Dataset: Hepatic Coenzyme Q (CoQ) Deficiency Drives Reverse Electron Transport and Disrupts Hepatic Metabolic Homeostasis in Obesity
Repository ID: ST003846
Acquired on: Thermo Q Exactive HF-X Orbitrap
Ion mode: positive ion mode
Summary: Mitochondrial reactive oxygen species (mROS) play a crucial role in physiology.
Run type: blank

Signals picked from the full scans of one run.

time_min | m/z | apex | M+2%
7.33 | 171.113 | 8.7e3 | -
7.33 | 184.170 | 8.0e3 | -
7.33 | 419.316 | 7.8e3 | -
7.35 | 399.347 | 1.2e4 | -
7.35 | 259.061 | 9.7e3 | -
7.35 | 198.160 | 9.0e3 | -
7.35 | 105.996 | 7.9e3 | -
7.35 | 570.848 | 7.2e3 | -
7.38 | 184.920 | 1.4e4 | -
7.38 | 143.118 | 1.0e4 | -
7.38 | 224.128 | 7.1e3 | -
7.40 | 118.123 | 1.2e4 | -
7.40 | 229.236 | 1.1e4 | -
7.40 | 152.107 | 1.1e4 | -
7.40 | 280.926 | 9.6e3 | -
7.40 | 277.201 | 9.0e3 | -
7.42 | 145.014 | 1.7e4 | -
7.42 | 241.156 | 1.6e4 | -
7.42 | 90.056 | 1.4e4 | -
7.42 | 131.118 | 1.1e4 | -
7.42 | 299.183 | 9.0e3 | -
7.42 | 101.060 | 8.2e3 | -
7.45 | 260.906 | 7.2e3 | -
7.45 | 221.974 | 7.0e3 | -
7.47 | 160.133 | 3.2e4 | -
7.47 | 147.077 | 1.8e4 | -
7.47 | 132.102 | 1.1e4 | -
7.47 | 143.082 | 9.1e3 | -
7.47 | 97.065 | 7.8e3 | -
7.49 | 130.050 | 1.5e4 | -
7.49 | 546.794 | 1.4e4 | -
7.49 | 114.070 | 1.1e4 | -
7.49 | 92.038 | 9.3e3 | -
7.49 | 81.045 | 9.0e3 | -
7.51 | 359.371 | 1.4e4 | -
7.51 | 114.114 | 1.2e4 | -
7.51 | 170.118 | 1.1e4 | -
7.51 | 180.063 | 1.1e4 | -
7.51 | 344.153 | 9.9e3 | -
7.51 | 155.082 | 7.5e3 | -
7.54 | 130.106 | 1.0e4 | -
7.54 | 234.082 | 9.5e3 | -
7.54 | 199.144 | 7.4e3 | -
7.57 | 243.183 | 1.1e4 | -
7.57 | 87.092 | 9.9e3 | -
7.57 | 608.794 | 9.0e3 | -
7.57 | 209.102 | 8.5e3 | -
7.57 | 200.201 | 8.4e3 | -
7.59 | 316.212 | 1.1e4 | -
7.59 | 126.092 | 1.0e4 | -
7.59 | 414.850 | 1.0e4 | -
7.59 | 182.081 | 7.8e3 | -
7.59 | 277.072 | 7.2e3 | -
7.62 | 329.005 | 1.3e4 | -
7.62 | 317.115 | 9.7e3 | -
7.62 | 157.123 | 9.5e3 | -
7.64 | 136.950 | 1.4e4 | -
7.64 | 148.095 | 1.1e4 | -
7.64 | 158.097 | 1.0e4 | -
7.64 | 201.074 | 7.4e3 | -
7.66 | 464.883 | 1.3e4 | -
7.66 | 116.002 | 1.1e4 | -
7.66 | 125.071 | 1.0e4 | -
7.66 | 239.223 | 9.3e3 | -
7.66 | 372.231 | 8.7e3 | -
7.66 | 474.910 | 8.3e3 | -
7.68 | 144.951 | 1.7e4 | -
7.68 | 266.173 | 1.2e4 | -
7.68 | 206.165 | 9.9e3 | -
7.68 | 223.116 | 9.4e3 | -
7.68 | 222.149 | 8.1e3 | -
7.71 | 195.073 | 1.8e4 | -
7.71 | 236.212 | 1.1e4 | -
7.71 | 258.180 | 1.0e4 | -
7.71 | 126.128 | 8.0e3 | -
7.73 | 195.174 | 1.6e4 | -
7.73 | 281.090 | 1.4e4 | -
7.73 | 173.120 | 8.1e3 | -
7.73 | 101.108 | 7.7e3 | -
7.76 | 196.181 | 1.9e4 | -
7.76 | 336.129 | 1.5e4 | -
7.76 | 115.089 | 1.1e4 | -
7.76 | 184.971 | 9.3e3 | -
7.76 | 284.925 | 9.0e3 | -
7.78 | 356.913 | 1.1e4 | -
7.78 | 92.038 | 9.1e3 | -
7.78 | 225.196 | 8.4e3 | -
7.78 | 198.185 | 8.4e3 | -
7.78 | 184.889 | 8.3e3 | -
7.78 | 263.911 | 8.2e3 | -
7.78 | 148.112 | 8.2e3 | -
7.80 | 480.848 | 1.2e4 | -
7.80 | 214.954 | 1.0e4 | -
7.80 | 217.047 | 9.6e3 | -
7.80 | 155.154 | 8.7e3 | -
7.82 | 172.989 | 1.1e4 | -
7.84 | 524.812 | 1.1e4 | -
7.84 | 188.092 | 1.1e4 | -
7.84 | 186.186 | 1.0e4 | -
7.84 | 199.144 | 8.4e3 | -
7.90 | 516.816 | 1.4e4 | -
7.90 | 256.965 | 1.2e4 | -
7.90 | 252.207 | 9.0e3 | -
7.90 | 147.013 | 7.4e3 | -
7.92 | 250.942 | 2.4e4 | -
7.92 | 183.033 | 9.4e3 | -
7.92 | 111.922 | 9.3e3 | -
7.92 | 105.996 | 8.8e3 | -
7.92 | 201.074 | 8.2e3 | -
7.92 | 275.258 | 7.8e3 | -
7.94 | 345.002 | 1.7e4 | -
7.94 | 236.128 | 1.4e4 | -
7.96 | 131.163 | 6.6e3 | -
7.99 | 81.045 | 1.2e4 | -
7.99 | 210.957 | 1.2e4 | -
7.99 | 208.939 | 1.2e4 | -
8.01 | 154.947 | 1.4e4 | -
8.01 | 298.111 | 1.0e4 | -
8.03 | 299.183 | 9.7e3 | -
8.03 | 199.170 | 8.5e3 | -
8.06 | 113.071 | 8.2e3 | -
8.10 | 446.847 | 1.4e4 | -
8.10 | 293.209 | 7.5e3 | -
8.10 | 244.191 | 7.5e3 | -
8.13 | 252.940 | 2.2e4 | -
8.13 | 480.822 | 1.4e4 | -
8.13 | 258.180 | 1.1e4 | -
8.13 | 152.107 | 1.0e4 | -
8.15 | 520.333 | 1.4e4 | -
8.15 | 344.153 | 1.1e4 | -
8.15 | 266.173 | 1.1e4 | -
8.17 | 203.035 | 1.5e4 | -
8.17 | 288.290 | 1.0e4 | -
8.17 | 277.072 | 9.9e3 | -
8.17 | 152.127 | 9.7e3 | -
8.17 | 429.241 | 9.2e3 | -
8.17 | 222.149 | 7.4e3 | -
8.20 | 253.239 | 2.3e4 | -
8.20 | 239.216 | 1.4e4 | -
8.20 | 259.061 | 1.1e4 | -
8.20 | 148.112 | 9.8e3 | -
8.22 | 477.310 | 1.1e4 | -
8.22 | 126.128 | 9.3e3 | -
8.24 | 360.147 | 1.3e4 | -
8.26 | 302.206 | 2.3e4 | -
8.26 | 297.202 | 2.0e4 | -
8.26 | 241.156 | 1.8e4 | -
8.26 | 251.056 | 1.8e4 | -
8.26 | 262.192 | 1.3e4 | -
8.26 | 182.118 | 1.1e4 | -
8.26 | 253.176 | 1.1e4 | -
8.26 | 141.066 | 1.1e4 | -
8.26 | 315.087 | 1.0e4 | -
8.26 | 223.116 | 9.5e3 | -
8.29 | 198.160 | 1.5e4 | -
8.29 | 217.047 | 1.0e4 | -
8.31 | 293.103 | 2.6e4 | -
8.31 | 285.179 | 2.6e4 | -
8.31 | 195.172 | 2.1e4 | -
8.31 | 140.032 | 1.8e4 | -
8.31 | 492.855 | 1.4e4 | -
8.31 | 236.212 | 1.2e4 | -
8.31 | 243.134 | 1.2e4 | -
8.31 | 372.231 | 1.0e4 | -
8.31 | 217.163 | 1.0e4 | -
8.31 | 173.120 | 9.8e3 | -
8.31 | 111.040 | 9.6e3 | -
8.31 | 198.130 | 8.3e3 | -
8.33 | 180.102 | 2.4e4 | -
8.33 | 474.805 | 1.4e4 | -
8.33 | 193.144 | 1.3e4 | -
8.33 | 163.112 | 1.3e4 | -
8.33 | 365.158 | 1.3e4 | -
8.33 | 414.850 | 1.0e4 | -
8.33 | 324.148 | 1.0e4 | -
8.33 | 337.129 | 9.1e3 | -
8.35 | 150.113 | 1.3e4 | -
8.38 | 274.975 | 1.4e4 | -
8.38 | 540.777 | 1.4e4 | -
8.38 | 252.207 | 1.3e4 | -
8.38 | 480.848 | 1.2e4 | -
8.38 | 302.196 | 9.5e3 | -
8.38 | 550.896 | 8.4e3 | -
8.40 | 255.981 | 2.9e4 | -
8.40 | 256.965 | 2.6e4 | -
8.40 | 434.813 | 1.8e4 | -
8.40 | 225.196 | 1.1e4 | -
8.40 | 143.118 | 1.1e4 | -
8.40 | 182.129 | 1.1e4 | -
8.40 | 101.108 | 9.6e3 | -
8.40 | 474.910 | 9.6e3 | -
8.40 | 510.799 | 9.3e3 | -
8.42 | 195.073 | 1.9e4 | -
8.42 | 153.074 | 1.5e4 | -
8.42 | 121.085 | 1.3e4 | -
8.42 | 200.005 | 1.2e4 | -
8.42 | 498.872 | 1.1e4 | -
8.45 | 177.981 | 1.4e4 | -
8.45 | 223.097 | 1.4e4 | -
8.45 | 210.957 | 1.2e4 | -
